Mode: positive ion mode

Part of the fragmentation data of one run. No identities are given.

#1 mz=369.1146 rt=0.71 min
[
[125.0973,8]
[170.1402,8]
[176.1067,17]
[183.1003,8]
[206.0477,9]
[218.0297,10]
[267.0813,8]
[271.9312,8]
[285.9492,14]
[289.0351,8]
[323.1093,8]
[352.8807,8]
[367.1652,10]
[369.1165,100]
]

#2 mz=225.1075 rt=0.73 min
[
[86.0261,11]
[90.0574,9]
[122.0943,18]
[123.0890,16]
[125.0521,10]
[147.0945,8]
[161.9740,9]
[167.0685,18]
[178.1199,8]
[179.0577,15]
[180.1053,9]
[181.0455,10]
[181.1460,24]
[225.1110,100]
]

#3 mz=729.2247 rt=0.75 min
[
[264.0615,12]
[327.1449,12]
[338.1222,11]
[360.9932,10]
[369.1158,100]
[370.1185,16]
[374.1123,10]
[383.0961,30]
[415.1427,9]
[469.6534,10]
[526.0639,9]
[530.1763,10]
[540.9978,9]
[589.0509,11]
]

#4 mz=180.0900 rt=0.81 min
[
[118.0456,9]
[127.0509,9]
[136.9337,7]
[143.0523,9]
[151.0321,7]
[151.0696,9]
[153.0469,10]
[157.9568,7]
[162.0807,11]
[166.0628,7]
[171.0860,100]
[172.0838,9]
[178.0774,7]
[180.0925,31]
]

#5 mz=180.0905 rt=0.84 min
[
[118.0507,15]
[119.0447,7]
[123.0430,8]
[125.0942,10]
[127.0481,12]
[136.0873,7]
[144.0609,7]
[151.0660,7]
[162.0816,10]
[163.0176,7]
[170.0669,7]
[171.0856,100]
[172.0900,10]
[180.0873,56]
]

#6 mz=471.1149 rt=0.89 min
[
[145.0862,10]
[154.9928,8]
[155.1112,11]
[214.0837,9]
[215.0531,11]
[245.0443,9]
[254.1102,9]
[269.0804,9]
[288.1371,8]
[297.1328,8]
[311.0956,7]
[311.1963,8]
[468.2062,8]
[471.1125,100]
]

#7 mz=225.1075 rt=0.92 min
[
[86.0612,8]
[93.0697,8]
[127.0388,7]
[135.0857,9]
[138.0668,7]
[145.0652,7]
[150.0900,7]
[161.0321,10]
[161.0645,8]
[162.9043,7]
[180.0901,7]
[207.0867,7]
[209.1214,10]
[225.1077,100]
]

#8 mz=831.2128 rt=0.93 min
[
[185.0432,14]
[199.0646,23]
[255.1302,9]
[382.7868,10]
[383.0946,100]
[384.0892,25]
[418.0215,12]
[467.1494,14]
[497.0465,9]
[510.0765,10]
[551.0665,9]
[575.1428,12]
[605.1512,10]
[829.0285,12]
]

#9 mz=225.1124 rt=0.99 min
[
[95.0494,100]
[95.0851,85]
[111.9825,85]
[135.0780,76]
[139.0845,61]
[150.0890,67]
[155.0616,64]
[159.0496,85]
[161.9410,64]
[166.0618,100]
[183.9208,73]
[190.0166,85]
[195.0609,73]
[207.1275,79]
]

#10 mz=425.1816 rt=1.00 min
[
[137.9802,5]
[138.0648,6]
[221.0739,6]
[224.1240,5]
[225.1089,13]
[263.1030,5]
[267.1224,8]
[290.1447,5]
[291.0851,16]
[294.1489,6]
[331.0349,6]
[353.1054,6]
[423.1719,6]
[425.1782,100]
]

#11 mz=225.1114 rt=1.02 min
[
[86.0986,6]
[98.0535,5]
[135.0806,4]
[144.0475,9]
[147.1170,5]
[167.1034,5]
[201.0221,4]
[207.0433,5]
[207.0660,9]
[207.1448,9]
[209.1485,5]
[216.0617,5]
[223.0404,5]
[225.1097,100]
]

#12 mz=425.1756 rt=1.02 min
[
[131.0485,7]
[170.0828,6]
[181.0864,7]
[182.0948,8]
[225.1405,6]
[239.1163,7]
[264.9841,7]
[267.1176,18]
[267.1447,11]
[268.1188,8]
[291.0831,7]
[395.1549,7]
[405.1386,7]
[425.1786,100]
]

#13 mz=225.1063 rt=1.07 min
[
[107.0894,6]
[109.0653,3]
[116.0282,3]
[149.0938,3]
[159.9657,2]
[173.0039,3]
[176.0687,4]
[195.0941,3]
[196.0580,3]
[202.0434,3]
[207.0628,2]
[207.0962,3]
[207.1220,3]
[225.1101,100]
]

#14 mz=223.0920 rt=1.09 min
[
[81.0749,5]
[109.0612,5]
[123.0477,5]
[128.0668,5]
[136.0295,5]
[139.1125,5]
[146.0660,7]
[151.0754,9]
[168.0585,5]
[176.0422,6]
[176.9973,6]
[205.1191,7]
[207.1033,11]
[223.0956,100]
]

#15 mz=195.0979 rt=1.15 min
[
[83.0502,13]
[106.0741,14]
[133.0809,12]
[144.0637,17]
[149.0902,13]
[151.0334,13]
[151.0910,13]
[152.9539,15]
[153.0550,14]
[154.9541,20]
[160.0583,32]
[172.0269,17]
[186.0499,17]
[195.0983,100]
]

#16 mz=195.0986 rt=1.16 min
[
[83.0874,26]
[91.0565,24]
[118.9454,22]
[131.0047,23]
[135.0416,20]
[137.0625,22]
[140.0387,21]
[145.0166,26]
[149.0037,28]
[153.9092,21]
[159.0697,23]
[167.1085,27]
[193.0054,22]
[195.1009,100]
]

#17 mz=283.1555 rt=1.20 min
[
[79.0535,65]
[95.0503,62]
[129.0548,68]
[139.1534,62]
[141.0964,97]
[169.0305,76]
[183.0942,62]
[209.1551,68]
[224.1075,78]
[238.0728,78]
[253.0871,62]
[260.1000,100]
[267.1252,100]
[281.1792,59]
]

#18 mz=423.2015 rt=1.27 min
[
[175.0278,8]
[179.0662,12]
[184.1084,8]
[223.0938,100]
[224.0983,26]
[225.1091,82]
[226.1123,9]
[227.0951,8]
[265.0798,9]
[291.0799,13]
[292.0879,12]
[303.9853,9]
[326.1082,8]
[329.0909,9]
]

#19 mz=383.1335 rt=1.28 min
[
[83.0901,11]
[135.0781,9]
[152.0710,9]
[183.1012,26]
[185.0719,9]
[205.0831,14]
[208.0853,9]
[223.0950,100]
[225.1093,15]
[226.1147,14]
[229.0283,9]
[290.0180,10]
[313.2206,9]
[375.6647,10]
]

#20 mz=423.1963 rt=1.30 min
[
[123.0439,9]
[139.0427,6]
[182.0832,6]
[223.0919,100]
[224.0008,5]
[224.1029,16]
[225.1102,77]
[226.1165,10]
[234.9796,6]
[270.0934,5]
[291.0904,13]
[331.0958,5]
[351.0766,6]
[378.0452,6]
]

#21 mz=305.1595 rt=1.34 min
[
[98.9742,12]
[132.0297,9]
[137.0616,13]
[151.1105,11]
[153.0536,15]
[163.0811,10]
[225.0559,10]
[233.0751,10]
[239.0817,12]
[253.0909,11]
[286.1574,9]
[303.0833,17]
[303.1437,10]
[305.1561,100]
]

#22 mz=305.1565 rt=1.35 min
[
[127.0668,6]
[137.0600,9]
[153.0705,6]
[162.0912,5]
[173.0423,7]
[177.0414,6]
[180.0592,6]
[183.0749,7]
[188.1063,7]
[215.0964,6]
[229.0576,6]
[243.1237,9]
[303.0946,10]
[305.1545,100]
]

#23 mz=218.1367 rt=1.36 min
[
[99.0429,13]
[102.9709,8]
[111.0811,6]
[123.0421,5]
[127.0763,7]
[141.0902,13]
[145.0791,7]
[151.0389,7]
[153.0206,8]
[163.0846,6]
[183.1012,100]
[194.0387,8]
[199.1387,6]
[201.1134,7]
]

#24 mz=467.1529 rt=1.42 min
[
[223.0867,13]
[224.1135,10]
[225.1120,14]
[228.0645,9]
[232.9884,9]
[249.1511,8]
[265.1049,9]
[266.1371,8]
[297.1294,13]
[330.9551,8]
[337.0307,9]
[342.0784,10]
[385.7049,12]
[467.1493,100]
]

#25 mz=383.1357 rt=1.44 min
[
[84.9626,9]
[124.0757,10]
[181.0849,15]
[183.0970,28]
[190.0952,9]
[193.0759,9]
[220.0807,11]
[223.0943,12]
[264.0688,8]
[274.1133,10]
[339.0390,11]
[346.0904,9]
[366.1865,9]
[383.1312,100]
]

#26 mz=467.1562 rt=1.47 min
[
[85.0282,14]
[194.0860,7]
[223.0966,10]
[225.0676,8]
[225.1126,7]
[265.1387,12]
[266.1536,8]
[267.0873,13]
[267.1227,24]
[267.1502,8]
[268.1607,7]
[269.1394,8]
[357.2222,8]
[467.1501,100]
]

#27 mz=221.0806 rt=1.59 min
[
[86.0246,29]
[112.9769,26]
[144.0654,26]
[169.0593,33]
[176.0432,26]
[185.0857,26]
[191.0503,25]
[198.9516,21]
[207.0196,32]
[209.0967,25]
[211.0519,23]
[212.0707,25]
[216.7977,29]
[221.0781,100]
]

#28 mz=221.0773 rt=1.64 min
[
[116.9864,9]
[118.9146,7]
[121.0611,7]
[124.0271,10]
[144.9426,8]
[146.9652,7]
[149.0611,9]
[159.0347,8]
[159.0802,10]
[185.0809,15]
[187.0417,13]
[189.0462,9]
[199.0264,8]
[221.0758,100]
]

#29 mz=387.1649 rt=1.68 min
[
[121.1042,8]
[137.0612,12]
[167.1085,10]
[183.0602,8]
[185.0463,10]
[188.1148,9]
[218.1656,11]
[225.1053,18]
[236.1387,20]
[255.1468,10]
[259.0644,10]
[270.0783,13]
[349.0576,9]
[387.1621,100]
]

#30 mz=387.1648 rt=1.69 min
[
[137.0611,6]
[152.0896,6]
[158.1163,6]
[197.0679,7]
[223.1275,10]
[225.0413,6]
[256.1527,6]
[292.1067,6]
[303.0629,6]
[312.1602,9]
[333.6996,6]
[339.0443,7]
[343.1159,6]
[387.1635,100]
]

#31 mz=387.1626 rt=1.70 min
[
[133.0269,6]
[143.0148,8]
[183.1003,6]
[191.0910,7]
[197.0972,8]
[203.0545,9]
[226.1142,6]
[239.0257,9]
[251.1267,8]
[254.1608,13]
[300.0752,8]
[331.1781,10]
[373.0836,8]
[387.1628,100]
]

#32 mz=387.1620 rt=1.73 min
[
[123.0435,6]
[143.0265,6]
[146.9728,6]
[161.0947,6]
[175.1209,6]
[181.0665,6]
[207.0946,8]
[209.0825,6]
[225.1125,15]
[235.0851,6]
[299.1206,6]
[317.0754,7]
[385.1848,7]
[387.1623,100]
]

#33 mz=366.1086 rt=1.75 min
[
[117.0832,27]
[145.1202,32]
[155.0640,26]
[168.0715,28]
[171.1131,27]
[185.0762,81]
[203.1329,47]
[223.0911,28]
[233.0680,37]
[241.0889,28]
[261.0496,27]
[264.0793,30]
[285.0728,50]
[321.1205,100]
]

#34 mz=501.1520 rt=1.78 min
[
[115.0459,8]
[137.0577,21]
[185.0816,11]
[219.0565,8]
[237.1059,9]
[277.1461,9]
[285.1852,9]
[296.3552,15]
[299.0313,10]
[311.1478,8]
[322.0790,9]
[377.0985,8]
[413.1309,9]
[501.1594,100]
]

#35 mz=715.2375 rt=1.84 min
[
[185.0811,6]
[225.0534,6]
[237.9935,5]
[367.1199,5]
[369.1153,100]
[370.1171,26]
[371.1532,6]
[372.1364,4]
[373.1325,6]
[377.1530,5]
[403.0873,5]
[462.1622,5]
[465.1468,5]
[501.1516,18]
]

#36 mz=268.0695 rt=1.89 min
[
[99.0418,51]
[112.0879,37]
[163.0365,36]
[205.1177,46]
[209.1148,35]
[210.0370,35]
[220.9228,41]
[221.1041,53]
[223.1043,43]
[224.0574,36]
[225.0436,35]
[247.0081,41]
[253.1866,47]
[259.0682,100]
]

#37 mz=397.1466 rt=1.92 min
[
[184.0696,15]
[185.0379,6]
[209.0779,11]
[216.1030,6]
[224.0577,5]
[224.0812,5]
[233.0729,6]
[234.0842,7]
[235.0935,7]
[268.0745,5]
[313.0997,5]
[350.1482,5]
[395.1292,21]
[397.1481,100]
]

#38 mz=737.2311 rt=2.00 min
[
[115.0374,4]
[185.0814,20]
[259.0656,6]
[268.0737,10]
[340.0906,3]
[351.1030,8]
[427.0881,3]
[432.1308,3]
[498.1496,100]
[499.1477,9]
[500.1512,6]
[501.1593,5]
[517.1290,8]
[737.2330,4]
]

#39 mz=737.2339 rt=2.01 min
[
[185.0809,23]
[186.0857,6]
[268.0683,8]
[325.0579,7]
[340.0937,13]
[403.0917,10]
[406.1063,6]
[498.1488,100]
[499.1504,21]
[500.1499,6]
[501.1536,8]
[517.1263,15]
[535.1339,10]
[737.2311,6]
]

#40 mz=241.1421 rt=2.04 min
[
[109.0702,9]
[134.1162,6]
[135.0836,7]
[137.0990,11]
[152.0408,10]
[153.1440,7]
[155.0692,6]
[169.0420,7]
[173.1231,9]
[181.0686,8]
[187.0879,9]
[228.1179,7]
[234.1241,7]
[241.1426,100]
]

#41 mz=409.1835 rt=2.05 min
[
[137.0523,4]
[151.1172,3]
[187.0421,4]
[201.0630,3]
[208.1021,4]
[245.1343,4]
[259.0596,9]
[306.1425,4]
[328.1482,4]
[334.7090,4]
[342.8507,4]
[365.1502,10]
[391.1952,4]
[409.1841,100]
]

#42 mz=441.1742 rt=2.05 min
[
[113.0318,6]
[138.0675,6]
[174.0458,7]
[200.9899,7]
[202.8551,5]
[231.1031,6]
[241.1362,7]
[251.1274,14]
[259.0427,7]
[265.1462,8]
[267.1030,6]
[285.1058,6]
[439.2543,9]
[441.1749,100]
]

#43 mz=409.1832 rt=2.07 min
[
[139.0805,3]
[207.1248,3]
[209.0754,4]
[223.0851,3]
[251.1264,4]
[272.0254,3]
[278.1602,5]
[312.1050,3]
[346.1459,3]
[365.1500,11]
[391.1944,5]
[401.1435,3]
[406.7045,3]
[409.1863,100]
]

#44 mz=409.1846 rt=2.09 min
[
[167.0809,2]
[191.0537,2]
[193.0430,3]
[209.0724,2]
[223.0900,2]
[246.0869,2]
[269.1223,2]
[278.1566,2]
[316.0994,2]
[390.1509,2]
[391.1900,11]
[393.1895,2]
[407.1908,4]
[409.1823,100]
]

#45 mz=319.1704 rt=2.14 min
[
[125.0581,68]
[128.9887,61]
[138.0486,76]
[179.0565,73]
[187.0803,68]
[191.0820,63]
[201.0502,63]
[207.1508,100]
[217.0647,78]
[225.0505,68]
[235.0763,73]
[255.1260,61]
[273.0869,90]
[285.1883,76]
]

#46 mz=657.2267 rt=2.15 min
[
[108.0514,3]
[137.0555,4]
[156.0108,43]
[157.0083,3]
[158.0072,4]
[167.0680,3]
[207.1363,6]
[269.1296,4]
[271.0301,100]
[272.0356,13]
[273.0276,21]
[409.1886,9]
[479.6947,3]
[636.6992,3]
]

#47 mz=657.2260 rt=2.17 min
[
[95.0856,2]
[108.0438,4]
[123.0822,4]
[156.0122,35]
[157.0179,6]
[207.1354,8]
[271.0308,100]
[272.0352,13]
[273.0309,8]
[341.1970,2]
[369.1953,3]
[385.2070,2]
[465.6707,3]
[654.2811,3]
]

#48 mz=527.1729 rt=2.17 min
[
[83.0487,7]
[105.0646,7]
[267.1166,5]
[269.1335,7]
[271.0302,25]
[281.1373,8]
[283.1573,14]
[284.1546,6]
[288.1302,6]
[336.1452,6]
[345.1551,6]
[417.7066,7]
[465.1867,7]
[527.1779,100]
]

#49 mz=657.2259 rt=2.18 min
[
[116.0268,4]
[156.0107,54]
[157.0117,4]
[158.0069,3]
[201.1145,3]
[207.1369,8]
[225.1448,7]
[271.0318,100]
[272.0317,19]
[273.0252,13]
[283.0997,3]
[368.2407,3]
[397.2430,3]
[500.9760,3]
]

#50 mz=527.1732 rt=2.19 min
[
[95.0498,4]
[149.0961,3]
[156.0121,8]
[220.0608,4]
[271.0299,17]
[281.1321,6]
[283.1539,21]
[284.1528,4]
[297.1238,3]
[329.0834,6]
[334.1460,3]
[341.1546,5]
[465.1767,5]
[527.1763,100]
]

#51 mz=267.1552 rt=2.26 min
[
[99.0962,3]
[157.0676,4]
[180.0632,3]
[191.0703,5]
[221.0430,6]
[225.0972,3]
[231.1394,6]
[237.0781,5]
[246.0855,3]
[249.1149,5]
[249.1523,7]
[253.0816,4]
[254.0612,3]
[267.1560,100]
]

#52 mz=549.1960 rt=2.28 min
[
[181.0453,10]
[189.0471,9]
[189.0707,8]
[227.1339,7]
[267.1537,9]
[281.1325,11]
[307.1497,8]
[321.1312,14]
[323.1479,23]
[352.1096,14]
[353.1243,8]
[387.1421,12]
[547.1832,7]
[549.1947,100]
]

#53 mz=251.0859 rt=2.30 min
[
[89.0560,34]
[111.0079,30]
[112.0826,36]
[146.0239,30]
[149.0925,38]
[156.1127,32]
[163.0733,32]
[167.0933,42]
[171.1147,30]
[191.0562,34]
[193.0800,53]
[209.1206,46]
[235.1320,42]
[251.0824,100]
]

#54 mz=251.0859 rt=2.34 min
[
[85.0291,14]
[107.0516,21]
[108.0537,15]
[123.0445,14]
[162.9937,15]
[171.0000,21]
[189.0762,17]
[193.0059,14]
[193.0610,71]
[206.0739,21]
[220.1124,17]
[236.0841,24]
[237.0266,30]
[251.0878,100]
]

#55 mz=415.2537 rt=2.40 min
[
[89.0598,63]
[123.0455,6]
[133.0852,100]
[175.0986,7]
[177.1133,48]
[216.1215,18]
[221.1398,23]
[239.1467,10]
[265.1663,8]
[283.1777,13]
[327.1962,10]
[371.2281,12]
[413.2110,6]
[415.2559,97]
]

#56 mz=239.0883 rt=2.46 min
[
[81.0218,6]
[95.0504,15]
[105.0300,6]
[125.0006,7]
[135.1180,6]
[137.0577,7]
[148.9847,5]
[153.0467,10]
[165.0848,11]
[177.0527,5]
[205.2466,7]
[222.1585,24]
[223.1315,10]
[239.0905,100]
]

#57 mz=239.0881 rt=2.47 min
[
[79.0529,9]
[91.0578,10]
[137.0605,9]
[139.0748,15]
[144.0946,9]
[175.1127,9]
[181.0442,11]
[181.1213,13]
[182.1295,10]
[185.0652,9]
[203.1248,10]
[219.0746,11]
[222.1580,34]
[239.0869,100]
]

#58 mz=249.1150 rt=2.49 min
[
[85.0295,9]
[128.9235,8]
[139.0593,11]
[145.0141,10]
[150.0598,9]
[153.0920,9]
[159.0757,14]
[161.0586,10]
[163.0165,10]
[183.0749,16]
[189.0904,16]
[193.0552,9]
[227.1029,16]
[249.1157,100]
]

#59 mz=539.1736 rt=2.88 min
[
[85.0286,4]
[121.0704,4]
[137.0563,6]
[181.0474,8]
[185.0379,5]
[195.0674,4]
[209.0780,5]
[265.1493,5]
[308.1674,4]
[329.0812,14]
[330.0963,4]
[477.1746,10]
[537.2994,7]
[539.1762,100]
]

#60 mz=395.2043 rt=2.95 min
[
[99.0479,1]
[121.1007,1]
[133.0869,1]
[167.0683,13]
[196.1045,1]
[211.0891,2]
[249.1295,1]
[251.1566,1]
[300.1449,2]
[350.1497,1]
[351.1799,1]
[392.7040,2]
[393.1914,6]
[395.2041,100]
]

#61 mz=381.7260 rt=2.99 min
[
[89.0586,75]
[133.0856,38]
[166.0900,23]
[188.0988,37]
[239.1105,21]
[248.1396,66]
[251.0752,29]
[254.1467,24]
[277.0945,34]
[305.1436,23]
[329.1804,20]
[363.1832,26]
[373.2150,100]
[380.1743,34]
]

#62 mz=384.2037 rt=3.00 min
[
[161.0706,3]
[177.1010,3]
[188.0990,5]
[207.1369,3]
[210.1092,4]
[215.1000,3]
[217.0915,4]
[219.1024,3]
[239.0974,3]
[286.0587,3]
[347.1864,3]
[381.6917,3]
[382.1973,10]
[384.2053,100]
]

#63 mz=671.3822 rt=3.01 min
[
[151.0345,4]
[177.1653,3]
[267.0973,3]
[267.1213,2]
[283.1461,2]
[329.4039,4]
[408.2029,3]
[429.1533,3]
[431.1669,3]
[592.1891,2]
[669.2886,3]
[669.3455,3]
[669.4013,4]
[671.3801,100]
]

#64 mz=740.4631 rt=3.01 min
[
[126.0602,12]
[133.0655,12]
[133.0857,35]
[294.9905,12]
[335.1879,32]
[347.1458,12]
[367.2125,20]
[399.2165,13]
[430.1537,16]
[431.1071,12]
[550.2355,13]
[723.4390,14]
[724.4394,15]
[740.4677,100]
]

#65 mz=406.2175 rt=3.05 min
[
[89.0624,3]
[133.0835,4]
[144.0736,3]
[156.1087,1]
[177.1133,2]
[188.1045,7]
[210.1148,4]
[251.0802,2]
[283.1223,1]
[390.1877,2]
[395.7295,4]
[403.7114,11]
[404.2142,4]
[406.2178,100]
]

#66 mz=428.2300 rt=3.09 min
[
[89.0610,6]
[133.0846,6]
[144.0749,3]
[166.0922,5]
[188.1051,3]
[221.1443,2]
[232.0809,2]
[232.1291,4]
[233.1399,2]
[254.1475,3]
[417.2391,5]
[425.2272,3]
[425.7220,7]
[428.2309,100]
]

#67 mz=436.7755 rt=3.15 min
[
[87.0419,16]
[89.0605,100]
[133.0859,100]
[155.0981,34]
[166.0906,65]
[177.1108,85]
[188.1062,36]
[199.1272,21]
[210.1150,33]
[221.1380,46]
[232.1272,20]
[434.2169,19]
[434.7353,21]
[435.2299,75]
]

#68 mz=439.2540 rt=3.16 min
[
[89.0591,100]
[133.0874,47]
[144.0773,25]
[166.0904,30]
[177.1124,32]
[188.1052,28]
[199.1252,9]
[210.1174,14]
[265.1667,9]
[276.1501,13]
[283.1823,13]
[317.7089,10]
[437.2502,72]
[439.2603,56]
]

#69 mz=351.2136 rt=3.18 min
[
[123.0814,3]
[161.0968,2]
[181.0464,2]
[207.0791,2]
[207.1357,2]
[293.1733,5]
[306.1820,3]
[315.2065,4]
[333.2069,8]
[335.1924,2]
[341.0957,3]
[349.1218,3]
[349.2008,9]
[351.2148,100]
]

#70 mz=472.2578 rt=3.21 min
[
[89.0583,21]
[133.0847,21]
[144.0732,8]
[166.0882,7]
[188.1056,10]
[199.1252,5]
[210.1135,6]
[217.1160,7]
[232.1284,6]
[239.0603,5]
[469.2482,25]
[469.6924,5]
[469.7513,12]
[472.2569,100]
]

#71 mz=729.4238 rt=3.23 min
[
[184.0718,4]
[231.1047,3]
[278.1837,2]
[280.0421,3]
[329.0949,3]
[351.1707,3]
[365.1972,3]
[383.2016,3]
[399.2004,3]
[405.1981,3]
[417.1506,3]
[463.2241,3]
[469.1749,3]
[729.4276,100]
]

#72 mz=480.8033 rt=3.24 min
[
[89.0587,100]
[133.0838,95]
[144.0781,33]
[151.0416,18]
[166.0895,31]
[177.1102,36]
[188.1057,29]
[199.1272,26]
[210.1173,20]
[221.1357,42]
[232.1305,17]
[465.2368,15]
[479.2057,17]
[479.2547,36]
]

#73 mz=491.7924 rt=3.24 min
[
[89.0592,100]
[133.0877,61]
[144.0756,47]
[166.0906,31]
[177.1113,46]
[188.1026,56]
[210.1184,53]
[232.1272,71]
[254.1427,47]
[483.2834,99]
[483.7821,60]
[484.2822,42]
[489.2530,48]
[490.2629,33]
]

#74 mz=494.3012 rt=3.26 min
[
[87.0434,15]
[89.0604,70]
[124.0796,17]
[133.0866,100]
[134.0913,10]
[146.0969,11]
[155.0985,35]
[168.1075,10]
[175.1005,13]
[177.1100,51]
[199.1270,17]
[221.1349,22]
[243.1514,14]
[491.2566,18]
]

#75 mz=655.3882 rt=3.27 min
[
[89.0586,3]
[133.0847,4]
[267.1153,3]
[339.1477,4]
[351.2110,4]
[375.1906,4]
[387.1406,3]
[429.1641,3]
[644.2173,3]
[652.3326,4]
[653.2164,7]
[653.3401,5]
[653.3704,5]
[655.3867,100]
]

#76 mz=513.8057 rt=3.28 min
[
[89.0604,53]
[133.0854,52]
[167.0679,16]
[177.1098,22]
[188.1012,31]
[210.1175,29]
[232.1292,17]
[254.1386,18]
[287.1477,17]
[305.1563,15]
[505.2897,100]
[505.7979,20]
[506.3020,19]
[511.2903,17]
]

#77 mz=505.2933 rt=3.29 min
[
[89.0593,67]
[133.0851,100]
[144.0754,40]
[166.0899,81]
[175.0932,11]
[177.1099,43]
[188.1035,43]
[199.1208,16]
[210.1144,45]
[221.1425,15]
[232.1280,47]
[254.1378,21]
[265.1622,15]
[298.1802,12]
]

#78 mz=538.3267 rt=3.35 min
[
[89.0587,63]
[102.0685,24]
[133.0854,100]
[155.0989,47]
[164.1052,19]
[175.0962,14]
[177.1124,73]
[178.1146,12]
[190.1217,13]
[199.1265,31]
[221.1377,29]
[265.1650,14]
[536.2805,14]
[536.3252,13]
]

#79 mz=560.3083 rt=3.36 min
[
[133.0824,3]
[144.0768,7]
[177.1097,3]
[188.1060,2]
[210.1153,3]
[219.1187,2]
[298.1585,2]
[301.1295,2]
[523.0328,2]
[549.3199,2]
[557.2991,13]
[557.8318,4]
[558.3338,6]
[560.3088,100]
]

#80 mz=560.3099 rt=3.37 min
[
[89.0605,9]
[141.0910,4]
[146.0948,5]
[166.0899,3]
[177.1126,10]
[232.1272,5]
[254.1501,5]
[289.1127,3]
[549.3199,4]
[557.3011,11]
[557.7985,5]
[558.3301,6]
[558.8041,3]
[560.3082,100]
]

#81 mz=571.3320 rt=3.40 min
[
[89.0605,31]
[133.0850,37]
[134.0896,8]
[144.0774,14]
[166.0905,21]
[177.1105,17]
[184.0731,100]
[185.0748,8]
[188.1028,11]
[210.1145,16]
[221.1386,16]
[232.1292,21]
[254.1408,8]
[569.3339,11]
]

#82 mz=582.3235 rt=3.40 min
[
[89.0591,6]
[133.0871,6]
[144.0748,2]
[184.0732,20]
[188.1030,4]
[210.1143,3]
[233.0771,2]
[571.3332,5]
[571.8281,4]
[572.8443,3]
[579.3090,12]
[579.8179,6]
[580.3621,5]
[582.3237,100]
]

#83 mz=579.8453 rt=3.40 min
[
[89.0606,55]
[133.0854,32]
[144.0770,31]
[177.1148,33]
[184.0744,69]
[209.0788,53]
[233.0691,33]
[276.1528,30]
[307.1035,28]
[523.2719,24]
[571.3348,51]
[571.8393,100]
[577.2594,23]
[579.8443,92]
]

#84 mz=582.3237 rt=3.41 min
[
[89.0611,8]
[133.0873,22]
[177.1107,11]
[184.0726,19]
[209.0814,7]
[232.1325,6]
[276.1562,5]
[571.3301,7]
[571.8360,6]
[579.2695,6]
[579.3067,9]
[579.8196,7]
[580.3412,15]
[582.3230,100]
]

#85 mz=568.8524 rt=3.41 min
[
[89.0573,9]
[117.0870,4]
[133.0858,20]
[134.0873,4]
[144.0749,5]
[166.0903,8]
[177.1139,10]
[184.0727,100]
[210.1159,16]
[221.1400,5]
[349.1939,5]
[359.1507,5]
[566.2991,6]
[567.3156,19]
]

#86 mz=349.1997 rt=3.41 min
[
[141.0928,5]
[147.0695,3]
[183.1023,4]
[207.0923,3]
[249.0943,3]
[251.1326,4]
[265.1740,3]
[305.0827,4]
[313.1424,3]
[331.1902,3]
[333.2003,9]
[347.1495,5]
[347.1827,19]
[349.1971,100]
]

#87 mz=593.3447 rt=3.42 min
[
[89.0603,100]
[133.0841,88]
[144.0743,23]
[173.0624,25]
[177.1113,45]
[188.1029,55]
[210.1212,25]
[221.1397,41]
[232.1298,81]
[254.1445,31]
[265.1703,23]
[283.1709,58]
[307.1644,52]
[593.3458,60]
]

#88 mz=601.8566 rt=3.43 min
[
[89.0612,31]
[133.0871,82]
[166.0898,23]
[184.0743,24]
[199.1202,21]
[221.1381,16]
[232.1209,26]
[233.0827,16]
[404.1379,16]
[593.3450,28]
[593.8488,21]
[594.3402,21]
[600.2402,17]
[601.8525,100]
]

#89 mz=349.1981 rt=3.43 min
[
[95.0873,4]
[111.0798,3]
[125.0970,4]
[143.1093,4]
[175.0870,3]
[255.1562,3]
[291.1604,4]
[299.0891,3]
[305.1563,4]
[331.1817,4]
[333.1742,3]
[347.1448,5]
[347.1843,7]
[349.1984,100]
]

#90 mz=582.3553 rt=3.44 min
[
[87.0423,13]
[89.0602,54]
[124.0818,9]
[133.0853,100]
[155.1008,28]
[177.1129,50]
[184.0728,12]
[199.1259,27]
[221.1386,36]
[243.1531,9]
[265.1671,18]
[287.1727,7]
[579.3135,12]
[579.3500,13]
]

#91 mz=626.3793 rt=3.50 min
[
[89.0600,8]
[133.0851,8]
[155.0988,3]
[177.1110,12]
[184.0727,5]
[199.1246,3]
[221.1392,5]
[243.1477,4]
[265.1634,4]
[541.0044,6]
[622.0287,8]
[623.0327,100]
[623.8667,3]
[624.0327,28]
]
